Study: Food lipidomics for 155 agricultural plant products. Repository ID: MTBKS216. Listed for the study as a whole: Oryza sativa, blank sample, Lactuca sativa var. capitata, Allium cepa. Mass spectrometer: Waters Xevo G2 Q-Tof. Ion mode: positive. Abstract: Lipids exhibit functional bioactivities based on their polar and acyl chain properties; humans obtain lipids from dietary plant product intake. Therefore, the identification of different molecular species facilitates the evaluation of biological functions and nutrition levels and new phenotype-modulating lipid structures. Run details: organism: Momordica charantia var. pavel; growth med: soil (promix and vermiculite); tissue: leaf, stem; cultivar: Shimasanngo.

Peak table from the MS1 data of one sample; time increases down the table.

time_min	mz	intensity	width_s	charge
10.39	338.3423	3.9e2	7	-
10.40	147.9344	8.1e2	3	-
10.40	207.1622	4.9e2	2	-
10.41	893.5478	9.0e2	4	-
10.41	155.1172	7.8e2	5	-
10.41	714.4990	4.4e2	3	-
10.41	199.1649	3.5e2	1	-
10.41	759.5584	3.3e2	1	-
10.41	961.8795	4.7e2	4	-
10.41	715.4386	4.1e2	2	-
10.42	149.9290	1.2e3	3	-
10.42	796.7274	3.4e2	2	-
10.42	757.5644	3.4e2	1	-
10.42	151.1193	6.4e2	2	-
10.42	139.1226	6.2e2	2	-
10.42	251.1819	4.3e2	3	-
10.42	895.5558	3.5e2	4	-
10.42	207.1561	5.1e2	2	-
10.44	128.1054	9.2e2	5	-
10.44	922.8764	5.9e2	3	-
10.44	758.5687	4.4e2	3	-
10.44	960.8894	6.3e2	6	1
10.44	895.8815	4.8e2	1	1
10.44	427.3816	4.7e2	3	-
10.44	688.4908	1.3e3	11	1
10.44	892.5514	3.7e2	4	-
10.44	237.1815	3.5e2	2	-
10.45	169.1287	1.1e3	3	-
10.45	142.1206	3.4e2	2	-
10.45	712.5022	3.4e2	2	-
10.45	895.8968	6.6e2	4	1
10.45	712.4871	4.6e2	4	-
10.45	689.5101	3.3e2	3	-
10.46	128.1079	6.9e2	3	-
10.46	171.1519	5.3e2	3	-
10.46	1088.9390	4.0e2	3	-
10.46	301.2194	3.6e2	2	-
10.47	923.8951	4.4e2	2	-
10.47	219.1748	5.4e2	1	-
10.47	714.5082	5.1e2	4	-
10.47	279.1586	4.6e2	2	-
10.47	691.5060	3.4e2	3	-
10.48	871.5796	1.2e3	2	-
10.48	894.8819	8.5e2	5	-
10.48	887.8326	7.1e2	5	-
10.48	893.5385	6.9e2	5	-
10.48	129.1050	5.4e2	3	-
10.48	167.0303	4.3e2	1	-
10.48	895.8656	3.5e2	1	-
10.48	129.1001	5.8e2	6	-
10.48	392.2798	4.4e2	3	-
10.48	118.0849	4.2e2	2	-
10.48	778.5409	3.4e2	4	-
10.49	125.1068	7.7e2	6	-
10.49	427.3738	5.6e2	3	-
10.50	886.8386	1.1e3	5	-
10.50	190.9617	7.1e2	2	-
10.50	171.1335	6.5e2	2	-
10.50	895.8825	4.9e2	1	-
10.50	1037.9229	3.8e2	2	-
10.50	1036.9285	3.6e2	2	-
10.50	279.1528	6.3e2	1	-
10.50	712.4774	6.2e2	2	-
10.50	171.1469	5.2e2	2	-
10.50	894.8624	3.6e2	2	-
10.50	693.4460	3.5e2	4	-
10.51	756.5437	6.6e2	2	-
10.51	156.1411	3.8e2	1	-
10.51	689.4881	3.7e2	2	-
10.52	338.3306	6.3e2	1	-
10.52	392.2865	6.6e2	3	-
10.52	937.8797	4.2e2	3	-
10.52	114.0918	7.5e2	3	-
10.52	986.9089	5.1e2	2	1
10.53	714.5332	4.3e2	2	-
10.53	936.9045	3.8e2	2	-
10.53	894.5452	5.1e2	4	-
10.53	170.1524	4.6e2	3	-
10.53	756.5596	4.4e2	3	1
10.54	690.5154	8.1e2	3	-
10.54	183.1547	5.7e2	2	-
10.54	111.0918	1.2e3	9	-
10.54	537.4428	4.2e2	2	-
10.54	137.1068	3.3e2	2	-
10.55	714.4919	6.4e2	4	-
10.55	195.1205	3.3e2	2	-
10.55	712.5094	7.1e2	2	-
10.56	188.9589	1.0e3	15	-
10.56	710.4742	4.6e2	3	-
10.56	301.2174	3.9e2	3	-
10.56	156.1358	3.4e2	2	-
10.56	693.4578	4.5e2	1	-
10.57	893.5526	6.7e2	2	-
10.57	114.0955	4.6e2	3	-
10.57	689.4973	4.2e2	7	-
10.57	207.1574	3.6e2	4	-
10.58	1249.1339	4.7e2	4	-
10.59	190.9569	8.6e2	6	-
10.59	892.5254	7.6e2	1	-
10.59	872.5844	6.3e2	6	1
10.59	986.9100	6.1e2	5	1
10.59	427.3715	4.2e2	2	-
10.59	717.4534	4.2e2	3	-
10.59	142.1226	3.6e2	3	-
10.59	139.1190	3.4e2	2	-
10.59	170.1329	1.2e3	2	-
10.59	125.1068	6.4e2	4	-
10.59	536.4351	1.1e3	2	-
10.59	199.1679	5.5e2	2	-
10.60	871.5825	1.0e3	2	-
10.60	714.5198	4.4e2	3	-
10.61	137.1049	6.3e2	1	-
10.61	171.1492	5.8e2	4	-
10.61	183.1457	9.3e2	3	-
10.61	279.1607	3.5e2	6	-
10.62	128.1072	1.3e3	17	-
10.62	893.5450	1.1e3	8	-
10.62	129.1018	7.0e2	2	-
10.62	690.5064	7.0e2	7	-
10.62	987.9014	5.2e2	3	-
10.62	688.4903	8.8e2	7	-
10.62	155.1167	6.4e2	7	-
10.62	427.3767	5.3e2	5	-
10.62	714.5082	4.9e2	2	-
10.62	301.2152	4.5e2	2	-
10.63	170.1289	1.4e3	8	-
10.63	536.4357	6.4e2	3	-
10.63	717.4412	4.7e2	2	-
10.63	139.1214	6.6e2	3	-
10.63	1250.1301	5.2e2	2	-
10.64	151.1219	7.5e2	3	-
10.64	114.0911	7.4e2	4	-
10.64	142.1194	5.7e2	2	-
10.64	1589.4662	4.5e2	2	-
10.64	450.3466	4.2e2	2	-
10.64	156.1416	4.1e2	3	-
10.64	710.4676	3.7e2	2	-
10.64	693.4434	4.2e2	3	1
10.65	695.4711	4.0e2	2	-
10.65	450.3648	5.2e2	2	-
10.65	142.1229	3.6e2	2	-
10.66	111.0922	1.1e3	5	-
10.66	338.3405	3.8e2	3	-
10.66	912.8917	5.3e2	1	-
10.66	409.3821	3.5e2	1	-
10.67	537.4428	4.0e2	1	-
10.67	171.1331	3.6e2	2	-
10.67	199.1741	5.3e2	4	-
10.67	712.4933	4.4e2	3	-
10.68	756.5602	6.5e2	4	1
10.68	894.5428	3.7e2	3	-
10.68	183.1496	1.0e3	7	-
10.68	190.9532	9.2e2	2	-
10.68	301.2127	4.4e2	1	-
10.69	690.4934	7.3e2	5	1
10.69	279.1620	5.7e2	3	-
10.69	913.8711	5.0e2	5	1
10.69	712.4785	7.8e2	2	-
10.69	427.3816	6.3e2	3	-
10.69	716.5300	4.6e2	3	-
10.70	688.4984	9.5e2	3	-
10.70	714.5043	6.7e2	3	-
10.70	155.1207	4.8e2	7	-
10.70	142.1285	4.3e2	2	-
10.71	912.8729	9.6e2	4	-
10.71	913.8901	5.5e2	3	-
10.71	872.5814	5.3e2	2	1
10.71	114.0908	7.6e2	4	-
10.71	155.1153	5.7e2	4	-
10.71	672.4704	4.4e2	2	-
10.71	142.1232	4.0e2	2	-
10.72	167.0330	3.7e2	10	-
10.72	892.5309	3.4e2	3	-
10.72	926.8754	4.4e2	2	-
10.72	689.4936	3.6e2	2	-
10.73	871.5663	1.1e3	4	-
10.73	717.4406	5.8e2	1	-
10.74	713.5022	4.1e2	2	-
10.74	872.5584	5.2e2	2	-
10.74	171.1515	5.1e2	7	-
10.74	688.4726	3.5e2	2	-
10.74	1026.9961	3.5e2	2	-
10.74	450.3557	4.2e2	5	-
10.74	409.3850	3.4e2	3	-
10.75	937.8575	5.0e2	2	-
10.75	537.4509	3.6e2	1	-
10.75	427.3644	3.9e2	2	-
10.75	158.1582	3.4e2	4	-
10.76	536.4481	5.9e2	2	-
10.76	689.4964	4.2e2	6	-
10.76	188.9605	7.3e2	9	-
10.76	129.1026	6.1e2	2	-
10.76	717.4508	3.5e2	2	-
10.77	139.1236	7.6e2	1	-
10.77	690.5088	6.8e2	2	-
10.77	937.9009	4.1e2	5	-
10.77	714.5084	6.4e2	2	-
10.77	536.4202	5.1e2	2	-
10.78	688.4821	8.2e2	2	1
10.78	1244.0881	4.8e2	3	-
10.78	716.5331	3.4e2	3	-
10.78	536.4407	5.9e2	4	-
10.78	962.9296	3.9e2	2	-
10.78	895.5525	3.3e2	2	-
10.78	171.1462	5.3e2	5	-
10.78	1244.0332	3.9e2	3	-
10.79	158.1476	5.1e2	1	-
10.79	1320.1416	3.4e2	2	-
10.79	183.1488	8.9e2	17	-
10.79	936.8973	7.1e2	3	-
10.79	207.1523	6.2e2	3	-
10.79	962.9043	3.3e2	3	-
10.80	427.3759	5.8e2	3	-
10.80	1245.0749	4.5e2	8	-
10.80	894.5215	3.6e2	3	-
10.81	111.0914	1.2e3	14	-
10.81	977.9000	5.1e2	2	-
10.82	151.1235	6.9e2	2	-
10.83	716.5133	6.8e2	2	-
10.83	158.1553	3.5e2	2	-
10.83	758.5686	3.6e2	5	-
10.84	170.1285	1.3e3	10	-
10.84	712.4921	6.7e2	5	-
10.84	1245.0473	6.4e2	3	-
10.84	822.8131	4.2e2	1	-
10.84	690.5004	6.5e2	2	-
10.84	207.1617	5.9e2	1	-
10.84	908.5122	4.6e2	2	-
10.84	409.3843	3.3e2	3	-
10.84	894.5446	6.6e2	5	-
10.84	892.5418	5.7e2	1	-
10.84	301.2162	5.2e2	3	-
10.84	688.5060	5.0e2	5	-
10.84	158.1520	3.5e2	2	-
10.84	714.5184	3.4e2	2	-
10.85	536.4341	5.6e2	1	-
10.85	893.5296	7.9e2	3	-
10.86	1234.1053	3.4e2	1	-
10.86	962.9043	3.3e2	4	-
10.86	690.5102	7.7e2	3	-
10.86	1244.0427	5.5e2	3	-
10.86	536.4427	4.6e2	1	-
10.86	199.1673	4.5e2	5	-
10.87	190.9577	1.0e3	27	-
10.87	301.2121	5.6e2	2	-
10.87	279.1581	4.8e2	3	-
10.87	778.5216	3.4e2	2	-
10.87	714.5054	3.3e2	2	-
10.88	871.5761	1.0e3	11	-
10.88	1244.0606	4.6e2	2	-
10.88	712.5041	4.5e2	2	-
10.88	536.4580	3.4e2	3	-
10.88	671.4473	3.3e2	3	-
10.88	893.5472	1.0e3	2	-
10.88	756.5588	6.9e2	4	1
10.88	688.5018	6.7e2	2	-
10.88	427.3802	5.7e2	6	-
10.88	873.5803	4.7e2	2	-
10.88	536.4285	4.0e2	3	-
10.89	188.9595	9.1e2	3	-
10.89	688.4747	6.5e2	5	-
10.89	792.5657	1.0e3	3	-
10.89	797.5064	3.3e2	2	-
10.90	149.0240	1.1e3	13	-
10.90	156.1372	5.2e2	3	-
10.90	892.5353	5.0e2	4	-
10.90	693.4422	3.4e2	1	-
10.90	137.1068	3.3e2	6	-
10.91	536.4421	4.9e2	3	-
10.91	695.4567	4.2e2	3	-
10.91	114.0919	7.5e2	4	-
10.91	392.2889	4.1e2	3	-
10.92	146.1175	6.5e2	2	-
10.92	139.1230	5.2e2	13	-
10.92	151.1249	5.2e2	2	-
10.92	450.3521	3.4e2	2	-
10.93	190.9565	9.5e2	3	-
10.93	171.1491	5.7e2	5	-
10.93	892.5482	3.4e2	2	-
10.93	241.1986	3.3e2	2	-
10.93	688.4910	8.5e2	4	-
10.93	872.5580	5.0e2	2	-
10.93	427.3845	4.3e2	3	-
10.93	116.1093	3.3e2	2	-
10.94	778.5331	4.1e2	2	-
10.95	188.9571	9.1e2	12	-
10.95	690.4995	4.9e2	1	-
10.95	392.2775	4.5e2	3	-
10.95	714.4983	4.0e2	2	-
10.95	142.1218	7.6e2	1	-
10.95	691.5253	4.5e2	2	-
10.95	537.4368	4.2e2	2	-
10.95	922.9172	4.0e2	4	-
10.95	207.1526	4.4e2	2	-
10.95	338.3385	4.1e2	2	-
10.95	693.4483	3.8e2	4	-
10.96	691.5111	3.4e2	2	-
10.97	758.5666	5.4e2	2	-
10.97	712.4969	3.5e2	1	-
10.98	427.3726	5.4e2	3	-
10.98	392.2834	5.1e2	3	-
10.98	714.5092	4.2e2	3	1
10.98	894.5625	3.7e2	6	-
10.98	690.4942	3.4e2	2	-
10.98	301.2251	3.4e2	2	-
10.99	872.5756	5.3e2	3	-
10.99	151.1221	5.2e2	4	-
10.99	279.1605	3.6e2	2	-
10.99	301.2106	6.9e2	2	-
10.99	689.5014	6.1e2	2	-
10.99	167.0357	5.3e2	4	-
10.99	718.5317	4.9e2	2	-
11.00	688.4779	5.6e2	2	-
11.00	894.5401	4.4e2	4	-
11.00	158.1535	3.4e2	3	-
11.00	927.8820	3.4e2	2	-
11.01	149.9310	1.4e3	18	-
11.01	251.1850	3.7e2	1	-
11.02	690.5074	8.3e2	6	-
11.02	872.5879	5.2e2	2	-
11.02	207.1530	3.4e2	2	-
11.02	183.1500	9.6e2	3	-
11.03	151.1247	5.5e2	1	-
11.03	392.2833	5.5e2	4	-
11.03	714.5055	5.4e2	1	-
11.03	155.1197	5.3e2	7	-
11.03	693.4482	3.8e2	2	-
11.03	715.4906	3.3e2	2	-
11.03	118.0837	3.3e2	2	-
11.04	170.1301	1.4e3	12	-
11.04	871.5884	9.2e2	2	-
11.04	893.5449	7.7e2	1	-
11.04	716.5153	4.1e2	2	-
11.04	536.4337	6.4e2	9	-
11.04	139.1241	4.7e2	2	-
11.04	450.3475	3.5e2	4	-
11.05	156.1365	9.6e2	1	-
11.05	873.5772	5.7e2	3	-
11.06	871.5730	7.1e2	3	-
11.06	1247.0708	4.6e2	3	-
11.06	450.3623	4.5e2	2	1
11.06	436.3398	4.0e2	3	-
11.06	139.1203	7.2e2	2	-
11.06	710.4770	3.4e2	1	-
11.07	149.0221	9.3e2	2	-
11.07	129.1034	7.3e2	6	-
11.07	671.4644	4.3e2	4	-
11.07	169.1364	1.5e3	3	-
11.07	207.1627	4.6e2	2	-
11.08	716.5082	4.3e2	3	-
11.08	714.5105	3.8e2	2	-
11.08	427.3845	4.7e2	2	-
11.09	151.1238	4.1e2	2	-
11.09	188.9597	8.7e2	10	-
11.09	125.1050	4.9e2	3	-
11.09	301.2120	3.4e2	1	-
11.09	688.4872	8.8e2	8	-
11.10	871.5863	6.7e2	4	-
11.10	251.1827	5.2e2	2	-
11.10	893.5360	5.2e2	4	-
11.10	872.5599	9.8e2	2	-
11.10	149.9347	8.9e2	2	-
11.10	199.1696	4.8e2	3	-
11.11	427.3772	5.6e2	2	-
11.11	279.1585	4.7e2	3	-
11.11	450.3559	4.0e2	3	-
11.11	486.4502	3.8e2	2	-
11.11	718.5364	3.6e2	2	-
11.11	1247.0781	4.7e2	1	1
11.12	183.1502	9.2e2	2	-
11.12	198.1621	3.8e2	2	-
11.12	301.2134	5.8e2	4	-
11.13	392.2851	4.3e2	5	-
11.13	199.1654	4.0e2	2	-
11.13	895.5476	4.1e2	2	-
11.13	689.4896	3.3e2	2	-
11.14	141.0957	4.8e2	2	-
11.14	217.1110	3.5e2	2	-
11.14	1299.1565	3.3e2	2	-
11.14	155.1158	5.7e2	4	-
11.14	712.4844	5.4e2	4	-
11.14	137.1079	3.7e2	2	-
11.15	450.3432	7.0e2	3	-
11.15	690.4959	6.7e2	2	-
11.15	279.1590	5.9e2	2	-
11.16	536.4359	4.8e2	4	-
11.16	199.1700	3.3e2	2	-
11.17	156.1374	4.5e2	6	-
11.17	756.5504	3.8e2	6	1
11.17	692.5196	3.8e2	3	-
11.17	149.0243	9.3e2	10	-
11.17	188.9563	7.0e2	2	-
11.17	155.1218	3.4e2	2	-
11.18	714.5088	4.9e2	3	-
11.18	114.0919	9.4e2	10	-
11.18	171.1481	8.9e2	8	-
11.18	893.5386	7.6e2	3	-
11.19	710.4701	3.6e2	7	-
11.19	170.1310	1.1e3	3	-
11.19	167.0330	3.3e2	6	-
